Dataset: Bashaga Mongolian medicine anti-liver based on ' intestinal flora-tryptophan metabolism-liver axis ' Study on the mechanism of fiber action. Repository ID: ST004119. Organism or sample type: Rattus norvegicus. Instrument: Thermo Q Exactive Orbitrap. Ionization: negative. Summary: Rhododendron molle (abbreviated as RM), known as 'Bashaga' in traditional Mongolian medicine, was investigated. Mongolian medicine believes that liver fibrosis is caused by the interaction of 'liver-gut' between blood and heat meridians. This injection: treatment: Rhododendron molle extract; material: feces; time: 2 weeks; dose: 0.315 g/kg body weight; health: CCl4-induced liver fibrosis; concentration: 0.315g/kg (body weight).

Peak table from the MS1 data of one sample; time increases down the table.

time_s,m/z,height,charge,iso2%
66,209.948,7.9e6,1,14
70,386.939,1.2e7,-,-
70,402.916,5.4e6,1,28
70,387.940,5.4e6,-,-
70,388.936,4.9e6,1,14
70,500.919,2.7e6,-,-
70,472.924,2.6e6,-,-
70,516.896,2.3e6,-,-
70,403.929,2.1e6,1,41
70,501.920,1.7e6,-,-
70,474.922,1.5e6,1,19
70,473.925,1.4e6,-,-
70,278.944,1.4e6,1,29
70,358.944,1.4e6,1,39
70,426.919,1.4e6,-,-
70,305.926,1.3e6,1,10
70,518.893,9.9e5,-,-
70,419.907,9.4e5,1,-
70,428.916,8.3e5,-,-
70,427.919,6.7e5,-,-
72,272.959,3.9e7,1,27
72,289.949,2.1e7,1,26
72,158.977,1.4e7,1,14
72,306.939,9.8e6,1,26
72,288.936,5.3e6,1,18
72,244.963,4.7e6,1,28
72,192.958,3.4e6,1,14
72,175.968,3.4e6,1,16
72,261.954,2.8e6,1,22
72,130.982,2.3e6,1,15
72,174.955,2.3e6,1,-
72,159.978,1.4e6,1,6
72,262.930,1.3e6,1,76
72,114.987,1.2e6,1,17
72,279.920,7.3e5,1,54
72,275.906,7.2e5,1,15
72,276.954,7.1e5,-,-
72,132.922,6.6e5,-,-
76,115.919,2.7e6,-,-
76,259.078,6.6e5,1,17
78,226.965,4.4e6,1,13
78,112.984,2.0e6,-,-
78,294.953,1.6e6,-,-
78,310.927,1.4e6,-,-
78,378.914,1.3e6,-,-
78,394.888,1.2e6,-,-
78,242.939,1.1e6,-,-
78,128.958,8.5e5,-,-
78,326.901,7.2e5,-,-
81,129.975,7.5e5,-,-
85,146.965,1.7e6,-,-
87,124.006,6.2e5,-,-
89,134.893,4.1e6,-,-
89,160.841,2.7e6,1,95
89,128.034,2.1e6,1,-
89,136.890,1.4e6,-,-
89,164.835,7.5e5,-,-
89,260.034,6.3e5,1,-
91,197.807,2.2e7,1,46
91,195.810,1.8e7,-,-
91,146.045,1.7e7,1,1
91,215.032,4.4e6,1,33
91,201.801,2.3e6,-,-
91,226.038,1.9e6,1,4
91,278.981,1.4e6,-,-
91,185.986,1.4e6,-,-
91,243.018,1.0e6,-,-
91,193.815,1.0e6,-,-
91,235.941,9.9e5,-,-
91,270.911,7.0e5,-,-
91,207.836,6.4e5,-,-
93,174.087,4.8e6,1,-
93,131.081,4.7e6,1,-
93,231.017,4.3e6,1,2
93,179.055,8.5e5,-,-
93,225.007,8.1e5,-,-
93,117.927,8.0e5,1,-
93,213.007,8.0e5,-,-
93,245.043,7.0e5,-,-
96,256.059,1.4e6,1,35
98,227.023,1.8e6,1,5
98,273.910,1.3e6,-,-
98,275.907,8.7e5,-,-
100,308.098,1.5e6,1,-
100,498.115,1.5e6,1,-
100,377.085,1.3e6,1,30
100,197.012,9.8e5,1,6
102,185.021,1.7e6,1,-
102,404.104,1.5e6,1,-
102,341.109,8.0e5,1,-
102,161.044,7.7e5,1,-
102,387.114,6.2e5,1,-
102,119.034,6.2e5,-,-
104,283.078,1.7e6,1,2
104,181.017,1.0e6,-,-
106,210.088,1.5e6,1,-
108,203.067,9.0e5,1,-
113,195.810,7.3e5,-,-
121,243.899,3.6e6,-,-
123,245.894,1.4e6,1,14
